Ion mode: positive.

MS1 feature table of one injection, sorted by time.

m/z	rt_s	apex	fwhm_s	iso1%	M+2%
301.248	398	6.1e0	6	-	-
102.019	399	1.9e1	6	-	-
156.970	399	1.6e1	5	-	-
236.938	399	1.0e1	5	-	-
111.987	399	2.2e1	10	-	-
212.161	399	1.0e1	2	-	-
303.875	399	9.1e0	5	-	-
100.512	400	1.4e1	10	-	-
100.514	400	1.4e1	7	-	-
100.021	401	7.3e0	5	-	-
117.940	403	8.1e0	4	-	-
126.966	403	6.1e0	5	-	-
141.962	404	4.6e1	8	-	-
137.994	404	7.1e0	4	-	-
186.958	404	4.6e1	13	-	-
141.966	404	4.2e1	10	-	-
130.011	405	2.0e1	18	-	-
114.975	405	1.7e1	4	-	-
128.954	405	4.4e1	2	-	-
102.014	405	1.3e1	5	-	-
114.971	405	1.2e1	7	-	-
241.882	405	1.2e1	9	-	-
111.523	406	1.0e1	8	-	-
142.967	407	8.9e0	4	-	-
112.961	407	1.7e1	2	-	-
128.957	408	5.2e1	3	-	-
117.960	408	7.7e0	5	-	-
102.023	408	2.2e1	6	-	-
112.021	409	3.2e1	34	-	-
156.968	409	1.5e1	9	-	-
117.966	409	1.2e1	5	-	-
128.953	410	5.0e1	7	-	-
126.958	411	9.1e0	8	-	-
154.994	412	1.6e1	9	-	-
208.937	412	8.1e0	3	-	-
171.997	413	1.6e1	4	-	-
241.880	413	1.2e1	4	-	-
158.005	414	3.3e1	6	-	-
113.024	414	7.1e0	3	-	-
124.959	414	6.1e0	7	-	-
102.019	416	1.9e1	9	-	-
112.963	416	1.5e1	16	-	-
142.962	416	5.9e0	3	-	-
117.934	417	7.1e0	4	-	-
144.986	417	6.8e0	5	-	-
131.970	418	5.1e0	7	-	-
563.247	418	9.1e0	3	-	-
140.968	418	9.1e0	4	-	-
111.993	419	1.9e1	2	-	-
156.972	419	1.3e1	5	-	-
154.993	420	1.4e1	5	-	-
184.978	420	1.2e1	7	-	-
599.273	420	4.5e1	4	-	-
110.023	420	2.2e1	52	-	-
186.957	421	4.9e1	9	-	-
128.957	421	5.4e1	5	-	-
497.117	422	3.1e1	4	-	-
139.987	422	1.1e1	3	-	-
141.961	422	4.2e1	8	-	-
159.968	422	1.6e1	9	-	-
241.877	423	1.0e1	5	-	-
102.023	423	1.4e1	9	-	-
140.960	423	6.1e0	5	-	-
141.966	424	3.8e1	5	-	-
115.970	425	1.8e1	5	-	-
130.009	425	1.9e1	8	-	-
236.937	425	6.1e0	4	-	-
171.997	427	1.7e1	12	-	-
158.005	427	3.6e1	4	-	-
145.930	427	2.0e1	7	-	-
114.972	427	1.2e1	5	-	-
126.966	428	7.1e0	3	-	-
679.388	429	3.3e1	5	-	-
149.133	429	5.7e1	4	-	-
294.202	429	5.6e1	5	-	-
681.366	429	4.7e1	3	-	-
360.257	429	3.7e1	4	-	-
257.188	429	3.1e1	5	-	-
346.249	429	2.8e1	3	-	-
213.146	429	2.8e1	4	-	-
311.214	429	2.4e1	3	-	-
266.055	430	5.6e1	5	-	-
159.116	430	2.7e1	4	-	-
133.106	430	2.3e1	3	-	-
167.142	430	1.7e1	4	-	-
331.071	432	1.2e1	5	-	-
130.013	432	2.2e1	7	-	-
137.971	432	6.1e0	5	-	-
171.989	434	9.1e0	4	-	-
467.243	434	7.5e0	3	-	-
117.937	434	6.1e0	5	-	-
159.969	434	1.7e1	4	-	-
137.140	434	1.5e1	3	-	-
114.974	434	1.1e1	8	-	-
117.942	434	9.1e0	6	-	-
165.991	434	8.1e0	4	-	-
186.957	435	4.4e1	13	-	-
111.991	435	2.9e1	6	-	-
169.974	435	1.5e1	4	-	-
111.524	435	1.2e1	4	-	-
102.096	435	7.1e0	3	-	-
320.971	435	5.1e0	3	-	-
102.015	436	1.8e1	4	-	-
141.961	438	4.1e1	10	-	-
143.043	438	8.1e0	3	-	-
100.515	438	1.8e1	20	-	-
241.880	438	1.6e1	5	-	-
467.260	438	8.1e0	2	-	-
149.961	439	6.1e0	3	-	-
137.963	439	6.1e0	5	-	-
112.018	440	3.1e1	5	-	-
115.974	440	2.1e1	4	-	-
102.022	441	2.0e1	8	-	-
145.935	441	1.3e1	6	-	-
226.180	442	2.3e1	4	-	-
116.982	442	6.1e0	3	-	-
126.966	443	8.7e0	3	-	-
113.020	443	6.1e0	5	-	-
130.016	444	1.6e1	7	-	-
182.963	444	9.5e0	5	-	-
143.043	444	1.2e1	4	-	-
111.991	445	2.1e1	15	-	-
114.979	445	7.1e0	6	-	-
208.946	446	7.0e0	5	-	-
143.956	446	9.1e0	4	-	-
149.029	446	7.8e0	6	-	-
147.971	447	5.1e0	4	-	-
186.957	448	5.2e1	5	-	-
171.994	448	1.4e1	5	-	-
141.965	448	4.2e1	8	-	-
112.525	449	1.0e1	7	-	-
156.971	449	1.3e1	5	-	-
101.075	449	7.1e0	3	-	-
140.997	449	7.1e0	5	-	-
141.962	450	3.9e1	11	-	-
130.012	450	2.4e1	8	-	-
139.992	450	1.5e1	8	-	-
236.930	450	7.9e0	5	-	-
147.119	451	4.3e1	4	-	-
171.988	451	1.1e1	6	-	-
165.128	451	4.7e1	4	-	-
323.066	451	2.0e1	4	-	-
184.981	451	1.4e1	4	-	-
114.975	451	1.3e1	12	-	-
111.989	452	2.2e1	5	-	-
258.881	452	1.3e1	3	-	-
186.961	452	5.0e1	10	-	-
137.997	452	7.3e0	6	-	-
140.991	453	7.1e0	6	-	-
612.264	454	1.4e1	3	-	-
102.024	454	1.4e1	4	-	-
685.397	455	3.9e1	3	-	-
719.351	455	3.2e1	4	-	-
367.148	455	1.9e1	5	-	-
717.364	455	5.6e1	3	-	-
387.154	455	4.9e1	5	-	-
213.147	455	3.5e1	3	-	-
133.102	455	1.9e1	3	-	-
151.109	455	1.0e1	5	-	-
489.324	455	1.0e1	3	-	-
107.092	455	6.0e0	3	-	-
159.118	456	2.4e1	4	-	-
135.121	456	2.3e1	6	-	-
111.985	456	1.8e1	10	-	-
283.103	456	1.4e1	5	-	-
125.101	456	6.1e0	4	-	-
481.296	457	1.4e1	4	-	-
117.965	457	1.3e1	4	-	-
113.022	457	1.0e1	6	-	-
258.890	458	7.1e0	4	-	-
145.939	459	1.2e1	6	-	-
112.521	459	7.1e0	5	-	-
171.994	459	1.4e1	6	-	-
125.967	460	5.1e0	7	-	-
119.090	461	2.3e1	4	-	-
133.108	461	1.5e1	2	-	-
109.105	461	8.1e0	2	-	-
368.985	461	7.1e0	3	-	-
137.135	461	1.8e1	4	-	-
121.106	461	1.1e1	6	-	-
485.222	461	1.1e1	5	-	-
102.013	461	9.1e0	4	-	-
1461.520	461	6.0e0	3	-	-
197.155	462	5.2e1	5	-	-
115.972	462	2.1e1	19	-	-
110.023	463	2.4e1	15	-	-
143.047	463	1.1e1	6	-	-
184.979	464	9.3e0	4	-	-
449.258	464	6.1e0	3	-	-
114.979	465	1.1e1	5	-	-
113.022	465	6.1e0	6	-	-
158.006	466	3.4e1	11	-	-
100.021	466	5.9e0	5	-	-
171.995	466	1.3e1	4	-	-
155.969	466	5.4e0	4	-	-
186.960	467	4.7e1	4	-	-
467.243	467	1.1e1	6	-	-
143.964	468	1.5e1	4	-	-
165.987	468	7.1e0	8	-	-
139.992	468	1.9e1	12	-	-
102.020	468	1.6e1	7	-	-
111.525	468	9.1e0	5	-	-
176.972	469	6.5e0	4	-	-
130.014	470	2.3e1	10	-	-
127.966	470	5.1e0	6	-	-
112.020	471	3.9e1	13	-	-
115.970	471	1.7e1	12	-	-
111.523	471	1.2e1	9	-	-
156.978	471	9.9e0	5	-	-
186.959	471	4.1e1	4	-	-
112.527	471	7.1e0	4	-	-
112.521	472	6.0e0	5	-	-
141.964	472	4.4e1	15	-	-
143.048	472	1.1e1	5	-	-
100.515	473	1.9e1	21	-	-
113.021	474	9.1e0	4	-	-
182.979	474	1.5e1	3	-	-
116.978	474	5.2e0	4	-	-
124.959	475	6.1e0	4	-	-
112.963	475	1.5e1	5	-	-
302.242	476	1.8e1	7	-	-
258.230	476	7.1e0	6	-	-
111.990	476	2.7e1	9	-	-
505.255	476	2.6e1	4	-	-
602.315	476	1.5e1	6	-	-
565.268	476	1.3e1	4	-	-
738.097	476	7.1e0	6	-	-
283.235	477	3.6e1	5	-	-
609.254	477	2.8e1	4	-	-
114.980	477	1.1e1	4	-	-
127.039	477	6.1e0	4	-	-
299.230	477	3.0e1	4	-	-
485.262	477	2.7e1	7	-	-
605.241	477	1.6e1	5	-	-
529.247	477	1.6e1	3	-	-
547.261	478	2.9e1	4	-	-
158.005	478	3.6e1	4	-	-
112.526	478	8.1e0	4	-	-
100.513	479	1.4e1	3	-	-
131.973	479	5.1e0	8	-	-
130.011	480	1.7e1	6	-	-
143.045	480	9.1e0	4	-	-
114.972	481	6.1e0	5	-	-
171.996	482	1.9e1	6	-	-
112.965	482	1.6e1	8	-	-
125.971	482	5.1e0	4	-	-
158.004	483	2.9e1	3	-	-
303.876	483	9.4e0	8	-	-
112.019	483	4.0e1	6	15	-
102.021	484	1.8e1	14	-	-
112.523	485	7.1e0	6	-	-
154.991	485	2.4e1	10	-	-
102.096	485	5.6e0	6	-	-
158.007	486	2.9e1	4	-	-
145.930	487	9.1e0	3	-	-
128.956	487	5.4e1	43	-	-
100.518	487	1.6e1	6	-	-
149.023	488	1.2e1	5	-	-
115.971	488	1.6e1	8	-	-
102.016	489	1.5e1	10	-	-
159.965	489	1.4e1	4	-	-
111.990	490	3.1e1	8	-	-
171.995	490	1.4e1	5	-	-
169.979	490	1.7e1	8	-	-
303.866	490	8.1e0	4	-	-
102.093	491	6.7e0	6	-	-
117.938	491	5.9e0	5	-	-
130.017	491	1.6e1	5	-	-
115.968	492	1.9e1	6	-	-
116.985	492	7.0e0	5	-	-
158.005	493	4.1e1	11	-	-
113.022	493	1.0e1	5	-	-
100.514	493	1.1e1	3	-	-
141.965	494	4.5e1	23	-	-
111.522	494	1.3e1	4	-	-
139.988	495	1.4e1	3	-	-
258.882	495	1.0e1	9	-	-
241.881	495	1.1e1	5	-	-
467.244	496	1.6e1	7	-	-
171.993	496	1.4e1	4	-	-
112.960	497	1.5e1	5	-	-
111.530	497	1.2e1	5	-	-
116.976	498	8.1e0	4	-	-
112.521	498	8.0e0	7	-	-
110.022	501	2.8e1	16	-	-
158.010	501	3.5e1	2	-	-
143.044	501	1.2e1	6	-	-
149.957	501	6.5e0	3	-	-
112.969	502	1.2e1	3	-	-
165.986	502	8.9e0	3	-	-
137.966	502	5.8e0	4	-	-
186.960	502	4.3e1	7	-	-
154.992	502	2.2e1	10	-	-
101.073	503	7.1e0	4	-	-
145.932	503	1.5e1	5	-	-
109.105	503	9.1e0	5	-	-
114.972	504	8.1e0	5	-	-
127.972	505	6.1e0	4	-	-
116.984	505	8.0e0	6	-	-
111.990	506	2.7e1	14	-	-
102.016	506	1.4e1	10	-	-
156.962	506	1.3e1	5	-	-
113.024	506	9.1e0	5	-	-
153.974	506	5.3e0	5	-	-
111.524	507	1.1e1	3	-	-
449.231	507	6.1e0	3	-	-
110.525	508	9.1e0	5	-	-
337.258	509	6.1e0	5	-	-
171.995	510	1.3e1	8	-	-
143.960	510	1.0e1	10	-	-
113.060	510	7.0e0	5	-	-
131.977	510	6.1e0	3	-	-
169.985	511	1.7e1	4	-	-
100.517	511	1.5e1	5	-	-
186.959	512	4.4e1	3	-	-
111.525	513	1.4e1	11	-	-
141.004	514	1.0e1	4	-	-
113.019	515	1.0e1	4	-	-
128.957	516	5.0e1	10	-	-
182.978	517	1.7e1	3	-	-
258.886	517	1.3e1	5	-	-
117.965	517	1.2e1	5	-	-
159.969	518	1.7e1	9	-	-
156.968	518	1.3e1	4	-	-
140.992	518	9.1e0	4	-	-
154.994	520	1.9e1	6	-	-
111.987	522	2.6e1	10	-	-
149.961	522	8.3e0	5	-	-
100.015	522	7.4e0	3	-	-
115.969	522	2.4e1	10	-	-
153.984	522	8.7e0	7	-	-
141.962	523	3.6e1	11	-	-
158.006	523	3.5e1	13	-	-
139.993	524	2.3e1	8	-	-
156.970	524	1.3e1	3	-	-
112.525	524	1.1e1	8	-	-
110.023	524	3.1e1	10	-	-
241.883	524	1.5e1	4	-	-
141.965	525	4.6e1	5	-	-
112.021	525	4.2e1	28	-	-
100.018	525	7.6e0	3	-	-
114.973	525	1.1e1	7	-	-
113.021	525	7.2e0	3	-	-
169.978	526	1.4e1	4	-	-
140.998	526	1.1e1	3	-	-
156.972	527	1.1e1	5	-	-
159.969	528	1.6e1	7	-	-
165.994	528	9.1e0	3	-	-
337.256	528	7.2e0	3	-	-
102.020	528	2.1e1	4	-	-
112.964	528	1.4e1	8	-	-
303.872	529	8.1e0	5	-	-
110.021	529	2.4e1	5	-	-
130.012	530	1.7e1	6	-	-
112.524	530	1.0e1	3	-	-
113.023	532	7.1e0	5	-	-
100.515	533	2.0e1	23	-	-
117.969	533	6.5e0	5	-	-
114.978	533	6.1e0	6	-	-
275.193	533	3.1e1	3	-	-
139.994	533	2.0e1	11	-	-
115.967	533	1.8e1	6	-	-
143.038	534	1.1e1	5	-	-
112.521	534	9.9e0	6	-	-
101.077	534	6.1e0	4	-	-
100.016	534	7.1e0	10	-	-
113.020	535	1.2e1	3	-	-
141.963	535	4.0e1	4	-	-
144.989	535	5.9e0	7	-	-
137.988	536	1.2e1	4	-	-
485.256	536	6.1e0	4	-	-
130.969	536	4.8e1	10	-	-
110.024	537	2.8e1	21	-	-
141.967	538	4.5e1	4	-	-
130.012	538	2.2e1	8	-	-
114.977	538	1.2e1	3	-	-
111.989	539	2.0e1	12	-	-
110.520	539	9.1e0	2	-	-
128.956	540	4.5e1	10	-	-
297.228	540	1.6e1	4	-	-
467.252	540	1.4e1	3	-	-
112.968	541	1.5e1	4	-	-
137.965	541	6.9e0	3	-	-
140.998	541	9.1e0	8	-	-
186.956	542	4.2e1	10	-	-
102.020	543	1.7e1	4	-	-
142.965	543	7.9e0	3	-	-
115.967	543	1.9e1	10	-	-
111.525	544	1.6e1	11	-	-
101.079	544	9.1e0	5	-	-
112.529	544	7.1e0	5	-	-
474.225	545	5.1e1	9	-	-
795.277	545	3.1e1	4	-	-
139.994	545	1.8e1	3	-	-
487.064	545	1.2e1	4	-	-
149.028	545	1.2e1	3	-	-
111.989	545	1.1e1	3	-	-
791.319	545	1.2e1	6	-	-
404.192	546	5.8e1	3	-	-
474.234	546	4.1e1	5	-	-
